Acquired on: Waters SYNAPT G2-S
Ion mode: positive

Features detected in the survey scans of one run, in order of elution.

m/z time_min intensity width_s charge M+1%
151.086 10.40 2.3e2 32 - -
362.927 10.48 2.3e3 83 - -
130.066 10.48 4.7e2 47 - -
829.723 10.48 3.7e2 47 - -
193.131 10.48 3.7e2 28 - -
436.859 10.48 3.2e2 39 - -
167.085 10.48 2.9e2 28 - -
161.108 10.48 2.7e2 186 - -
175.099 10.48 2.0e2 47 - -
274.170 10.53 4.7e2 47 - -
267.158 10.53 3.4e2 52 - -
221.115 10.53 3.0e2 98 - -
624.853 10.53 2.4e2 36 - -
141.102 10.53 2.4e2 36 - -
269.208 10.53 2.0e2 28 - -
148.113 10.53 2.0e2 68 - -
493.354 10.53 1.8e2 44 - -
429.241 10.59 3.2e3 23 - -
215.089 10.59 6.8e2 67 - -
111.092 10.59 6.0e2 36 - -
566.889 10.59 5.4e2 91 - -
139.098 10.59 4.6e2 28 - -
138.092 10.59 2.8e2 80 - -
206.192 10.59 1.8e2 24 - -
284.331 10.59 1.6e2 67 - -
217.083 10.59 1.6e2 36 - -
843.731 10.67 7.7e2 106 - -
189.114 10.67 4.8e2 170 - -
249.147 10.67 4.2e2 55 - -
150.091 10.67 4.2e2 55 - -
190.098 10.67 3.2e2 31 - -
259.094 10.67 3.0e2 119 - -
130.160 10.67 2.8e2 198 - -
152.083 10.67 2.8e2 91 - -
172.113 10.67 2.7e2 111 - -
192.176 10.67 2.7e2 31 - -
429.317 10.67 2.1e2 47 - -
553.382 10.73 1.1e3 11 - -
157.084 10.73 6.3e2 55 - -
343.132 10.73 4.7e2 28 - -
800.684 10.73 3.5e2 36 - -
373.220 10.73 3.3e2 114 - -
427.281 10.73 3.3e2 11 - -
167.119 10.73 2.8e2 72 - -
182.079 10.73 2.1e2 59 - -
829.710 10.73 2.0e2 32 - -
311.127 10.80 1.8e3 21 - -
218.109 10.80 7.3e2 233 - -
201.110 10.80 3.0e2 55 - -
399.309 10.80 2.8e2 21 - -
290.073 10.80 2.0e2 49 - -
213.147 10.86 1.0e3 262 - -
843.741 10.86 6.8e2 16 - -
295.153 10.86 3.4e2 78 - -
287.147 10.86 3.0e2 122 - -
817.724 10.86 2.5e2 31 - -
172.153 10.86 1.8e2 67 - -
582.861 10.86 1.7e2 36 - -
100.076 10.86 1.7e2 31 - -
582.402 10.94 9.9e2 11 - -
158.097 10.94 8.9e2 202 - -
262.114 10.94 3.6e2 43 - -
237.110 10.94 2.8e2 108 - -
263.126 10.94 2.8e2 40 - -
207.100 10.94 2.7e2 111 - -
811.741 10.94 2.6e2 28 - -
175.035 10.94 2.5e2 20 - -
179.129 10.94 2.0e2 15 - -
771.611 10.99 4.9e2 24 - -
139.087 10.99 3.8e2 39 - -
228.270 10.99 2.2e2 68 - -
277.141 10.99 2.1e2 94 - -
703.551 10.99 1.9e2 28 - -
786.735 10.99 1.8e2 67 - -
156.987 10.99 1.5e2 36 - -
360.247 11.05 7.1e2 44 - -
457.274 11.05 6.4e2 28 - -
785.709 11.05 3.0e2 44 - -
335.220 11.05 2.7e2 119 - -
234.894 11.05 2.0e2 47 - -
171.100 11.13 1.0e3 181 - -
250.178 11.13 3.2e2 88 - -
280.194 11.13 2.7e2 32 - -
307.154 11.13 1.8e2 47 - -
208.144 11.13 1.5e2 21 - -
825.714 11.13 1.3e2 32 - -
361.144 11.13 9.9e1 44 - -
831.682 11.19 1.0e3 80 1 63
757.705 11.19 4.5e2 71 - -
156.080 11.19 2.6e2 72 - -
289.177 11.19 2.6e2 32 - -
126.087 11.19 2.3e2 91 - -
410.854 11.19 2.2e2 67 - -
269.208 11.19 2.1e2 78 - -
295.188 11.19 2.0e2 44 - -
174.103 11.19 1.9e2 68 - -
308.208 11.19 1.8e2 63 - -
827.710 11.19 1.6e2 67 - -
151.099 11.19 1.6e2 28 - -
549.416 11.19 1.2e2 16 - -
123.092 11.26 1.1e3 250 - -
611.424 11.26 7.9e2 13 - -
230.139 11.26 5.2e2 47 - -
285.132 11.26 4.9e2 75 - -
608.944 11.26 4.5e2 23 - -
488.874 11.26 4.1e2 63 - -
771.604 11.26 3.1e2 43 1 76
556.857 11.26 2.7e2 47 - -
166.109 11.26 2.5e2 119 - -
760.817 11.26 2.2e2 60 - -
561.364 11.26 2.0e2 23 - -
291.195 11.26 1.9e2 49 - -
249.109 11.26 1.8e2 40 - -
291.229 11.26 1.7e2 43 - -
809.727 11.32 5.1e2 31 - -
447.904 11.32 2.4e2 96 - -
368.873 11.32 2.3e2 36 - -
163.124 11.32 1.9e2 78 - -
252.121 11.32 1.8e2 28 - -
192.140 11.32 1.8e2 59 - -
493.350 11.40 1.1e3 11 - -
125.108 11.40 4.9e2 52 - -
243.943 11.40 3.7e2 36 - -
218.921 11.40 3.7e2 91 - -
327.251 11.40 3.4e2 103 - -
361.245 11.40 2.5e2 47 - -
180.102 11.40 2.3e2 111 - -
120.081 11.40 2.1e2 47 - -
305.155 11.40 2.0e2 43 - -
229.069 11.40 1.4e2 15 - -
810.754 11.46 6.6e2 59 - -
455.313 11.46 3.9e2 20 - -
844.737 11.46 3.4e2 96 - -
191.104 11.46 3.1e2 119 - -
422.882 11.46 2.8e2 111 - -
357.151 11.46 2.4e2 32 - -
166.122 11.46 2.2e2 51 - -
184.112 11.46 2.1e2 91 - -
351.254 11.46 2.0e2 31 - -
237.149 11.46 1.2e2 31 - -
817.715 11.51 6.4e2 39 - -
109.077 11.51 5.4e2 142 - -
469.386 11.51 5.3e2 11 - -
692.836 11.51 2.7e2 130 - -
175.098 11.51 2.4e2 39 - -
289.127 11.51 2.2e2 20 - -
255.159 11.51 1.9e2 24 - -
661.463 11.59 8.4e2 16 - -
640.441 11.59 6.8e2 20 2 55
180.068 11.59 2.0e2 55 - -
164.143 11.65 4.5e2 32 - -
152.109 11.65 2.8e2 86 - -
354.894 11.65 2.5e2 63 - -
329.209 11.65 2.3e2 24 - -
378.904 11.65 2.0e2 31 - -
190.113 11.65 2.0e2 28 - -
175.035 11.65 1.7e2 62 - -
106.065 11.65 1.2e2 36 - -
367.154 11.73 5.9e2 20 - -
124.076 11.73 2.9e2 115 - -
152.083 11.73 2.5e2 99 - -
806.792 11.73 1.8e2 44 - -
218.105 11.78 4.6e2 24 - -
343.172 11.78 3.4e2 183 - -
312.260 11.78 3.1e2 78 - -
269.138 11.78 2.6e2 52 - -
329.232 11.78 2.5e2 59 - -
214.253 11.78 2.4e2 59 - -
263.162 11.78 2.3e2 71 - -
800.699 11.86 5.8e2 68 - -
610.180 11.86 4.6e2 31 - -
103.076 11.86 3.6e2 88 - -
817.703 11.86 3.2e2 59 - -
148.112 11.86 3.0e2 75 - -
321.240 11.86 2.1e2 32 - -
299.183 11.86 1.8e2 47 - -
357.147 11.92 1.5e3 31 - -
469.328 11.92 1.1e3 23 1 38
291.157 11.92 4.0e2 62 - -
361.148 11.92 3.4e2 135 - -
153.103 11.92 3.4e2 130 - -
177.114 11.92 3.3e2 23 - -
163.124 11.92 3.1e2 28 - -
272.155 11.92 2.9e2 44 - -
302.144 11.92 2.7e2 62 - -
134.097 11.92 2.3e2 166 - -
219.110 11.92 2.1e2 70 - -
280.195 11.92 1.8e2 28 - -
183.093 11.92 1.7e2 28 - -
233.078 11.97 9.8e2 32 - -
669.464 11.97 6.2e2 11 - -
273.095 11.97 4.8e2 83 - -
758.700 11.97 3.9e2 51 - -
235.130 11.97 3.9e2 28 - -
425.133 11.97 3.5e2 36 - -
126.077 11.97 2.6e2 104 - -
259.095 11.97 2.3e2 47 - -
825.708 11.97 1.7e2 43 - -
685.437 11.97 1.2e2 20 - -
255.121 12.05 4.7e2 55 - -
243.942 12.05 4.5e2 28 - -
175.132 12.05 3.9e2 23 - -
167.118 12.05 3.1e2 83 - -
270.977 12.05 2.8e2 52 - -
447.901 12.05 2.8e2 55 - -
778.756 12.05 2.6e2 32 - -
359.204 12.05 2.5e2 80 - -
308.206 12.05 1.8e2 40 - -
505.863 12.05 1.3e2 31 - -
287.088 12.05 1.3e2 24 - -
799.698 12.11 9.3e2 55 - -
837.769 12.11 4.8e2 78 - -
302.079 12.11 2.8e2 135 - -
214.114 12.11 2.6e2 83 - -
284.332 12.11 2.6e2 28 - -
237.110 12.11 2.4e2 59 - -
122.072 12.11 2.3e2 51 - -
305.208 12.11 2.1e2 20 - -
149.071 12.11 2.1e2 16 - -
556.861 12.11 1.9e2 52 - -
165.049 12.11 1.8e2 55 - -
252.198 12.11 1.7e2 24 - -
158.190 12.11 1.5e2 28 - -
843.720 12.19 5.7e2 59 - -
263.199 12.19 2.5e2 51 - -
550.629 12.19 2.4e2 55 - -
241.105 12.19 2.1e2 32 - -
311.929 12.19 1.9e2 40 - -
177.139 12.19 1.6e2 39 - -
243.087 12.19 1.5e2 28 - -
810.742 12.24 1.2e3 44 - -
151.124 12.24 4.0e2 135 - -
251.126 12.24 3.7e2 86 - -
277.104 12.24 3.3e2 40 - -
134.071 12.24 2.5e2 91 - -
299.148 12.24 2.4e2 24 - -
342.870 12.24 2.0e2 31 - -
136.076 12.24 1.9e2 70 - -
138.103 12.32 9.6e2 242 - -
229.105 12.32 4.3e2 91 - -
313.162 12.32 4.0e2 155 - -
309.201 12.32 3.7e2 51 - -
156.082 12.32 3.2e2 31 - -
337.236 12.32 2.8e2 60 - -
332.213 12.32 2.5e2 36 - -
133.077 12.32 2.2e2 47 - -
207.125 12.32 1.7e2 31 - -
773.623 12.32 1.7e2 52 - -
323.125 12.32 1.5e2 59 - -
226.159 12.38 3.4e2 143 - -
698.483 12.38 2.4e2 15 - -
429.319 12.38 2.4e2 44 - -
221.076 12.38 1.9e2 55 - -
184.980 12.38 1.7e2 24 - -
355.287 12.43 3.9e2 55 - -
279.157 12.43 3.2e2 83 - -
779.769 12.43 3.1e2 91 - -
210.086 12.43 2.1e2 59 - -
100.076 12.43 1.7e2 83 - -
521.381 12.51 8.8e2 28 - -
761.735 12.51 6.1e2 107 - -
149.108 12.51 3.3e2 150 - -
373.221 12.51 3.3e2 111 - -
188.119 12.51 2.6e2 106 - -
167.094 12.51 2.5e2 28 - -
123.101 12.51 2.4e2 44 - -
291.190 12.51 2.4e2 43 - -
351.259 12.51 2.1e2 20 - -
203.131 12.51 1.8e2 40 - -
320.865 12.51 1.7e2 20 - -
371.204 12.51 1.7e2 39 - -
295.188 12.51 1.4e2 40 - -
684.203 12.57 2.6e3 16 1 42
393.298 12.57 5.7e2 79 - -
317.122 12.57 5.4e2 16 - -
273.132 12.57 4.7e2 59 - -
829.737 12.57 2.3e2 28 - -
214.252 12.57 1.6e2 39 - -
836.769 12.65 9.0e2 111 1 54
152.119 12.65 5.7e2 226 - -
175.133 12.65 4.0e2 59 - -
120.082 12.65 2.1e2 44 - -
809.741 12.70 7.4e2 36 - -
354.285 12.70 6.7e2 40 - -
138.092 12.70 3.5e2 60 - -
118.066 12.70 3.1e2 51 - -
200.237 12.70 2.5e2 146 - -
295.152 12.70 2.3e2 39 - -
269.136 12.70 2.1e2 36 - -
275.163 12.70 2.0e2 31 - -
595.341 12.70 2.0e2 16 - -
284.294 12.70 1.6e2 20 - -
174.083 12.78 1.1e3 103 1 21
771.601 12.78 4.1e2 28 1 60
375.214 12.78 3.3e2 40 - -
369.297 12.78 2.6e2 80 - -
831.670 12.78 2.6e2 36 - -
309.165 12.78 2.2e2 28 - -
165.139 12.78 2.1e2 60 - -
338.108 12.78 2.0e2 83 - -
252.196 12.78 1.5e2 44 - -
663.453 12.84 2.1e3 15 - -
137.108 12.84 7.2e2 75 - -
483.179 12.84 6.2e2 20 - -
445.222 12.84 6.0e2 15 - -
163.098 12.84 5.4e2 91 - -
829.714 12.84 3.7e2 31 - -
786.726 12.84 3.6e2 83 - -
167.079 12.84 3.3e2 28 - -
167.120 12.84 3.2e2 28 - -
262.113 12.84 3.1e2 44 - -
181.097 12.84 2.9e2 28 - -
331.226 12.84 2.7e2 49 - -
155.155 12.84 2.1e2 51 - -
745.591 12.90 6.7e2 28 1 61
778.765 12.90 4.4e2 103 - -
762.742 12.90 4.3e2 36 - -
136.022 12.90 3.3e2 55 - -
182.191 12.90 2.5e2 111 - -
368.426 12.90 2.0e2 36 - -
237.146 12.90 1.5e2 28 - -
285.201 12.97 3.4e2 28 - -
744.691 12.97 2.8e2 44 - -
207.099 12.97 2.6e2 24 - -
247.105 12.97 2.6e2 28 - -
220.111 12.97 2.4e2 44 - -
771.620 12.97 2.3e2 16 - -
263.162 12.97 2.2e2 32 - -
302.144 12.97 2.1e2 40 - -
316.183 12.97 1.8e2 24 - -
761.742 13.03 4.0e2 36 - -
289.127 13.03 1.9e2 28 - -
595.352 13.03 1.8e2 32 - -
111.092 13.11 7.1e2 151 - -
317.119 13.11 4.2e2 16 - -
265.142 13.11 2.5e2 23 - -
166.122 13.11 2.1e2 47 - -
563.500 13.11 1.9e2 36 - -
165.049 13.11 1.8e2 23 - -
317.137 13.17 5.1e2 55 - -
102.128 13.17 4.3e2 13 - -
250.177 13.17 4.2e2 36 - -
125.083 13.24 2.3e3 250 - -
371.163 13.24 2.2e3 23 1 20
122.097 13.24 2.0e3 242 - -
107.967 13.24 1.8e3 20 - -
810.749 13.24 1.3e3 12 - -
201.074 13.24 1.2e3 150 - -
301.075 13.24 1.2e3 90 - -
809.733 13.24 1.1e3 107 - -
230.073 13.24 1.1e3 12 - -
410.857 13.24 9.8e2 12 - -
271.188 13.24 9.6e2 245 - -
301.163 13.24 8.9e2 178 - -
245.100 13.24 8.2e2 253 - -
128.144 13.24 6.8e2 12 - -
311.930 13.24 6.6e2 12 - -
439.149 13.24 6.5e2 16 - -
342.870 13.24 6.3e2 16 - -
178.123 13.24 6.0e2 15 - -
231.121 13.24 5.7e2 31 - -
427.845 13.24 5.1e2 20 - -
336.128 13.24 5.0e2 24 - -
207.111 13.24 4.6e2 75 - -
227.126 13.24 4.2e2 98 - -
164.107 13.24 4.0e2 20 - -
259.117 13.24 3.7e2 24 - -
830.723 13.24 3.4e2 64 - -
387.136 13.24 2.9e2 20 - -
329.192 13.24 2.6e2 20 - -
151.088 13.24 2.3e2 70 - -
799.691 13.30 3.0e3 12 1 26
831.683 13.30 2.9e3 12 - -
194.118 13.30 2.9e3 17 - -
106.952 13.30 1.7e3 17 - -
166.085 13.30 1.2e3 79 - -
136.113 13.30 1.0e3 158 - -
341.267 13.30 7.9e2 15 - -
331.210 13.30 7.6e2 39 - -
110.072 13.30 7.2e2 139 - -
193.133 13.30 6.8e2 25 - -
163.100 13.30 6.8e2 25 - -
108.081 13.30 5.3e2 197 - -
175.099 13.30 3.8e2 28 - -
385.292 13.30 3.7e2 15 - -
171.063 13.30 2.6e2 118 - -
103.956 13.36 2.7e3 36 - -
271.167 13.36 2.1e3 12 - -
144.983 13.36 1.7e3 40 - -
105.954 13.36 1.4e3 40 - -
125.072 13.36 1.1e3 15 - -
146.981 13.36 8.2e2 28 - -
292.074 13.36 3.1e2 28 - -
204.889 13.44 1.8e3 16 - -
122.965 13.44 1.7e3 21 - -
112.967 13.44 1.5e3 21 - -
231.908 13.44 1.2e3 13 - -
133.065 13.44 8.5e2 23 - -
134.943 13.44 6.9e2 36 - -
140.962 13.44 6.5e2 25 - -
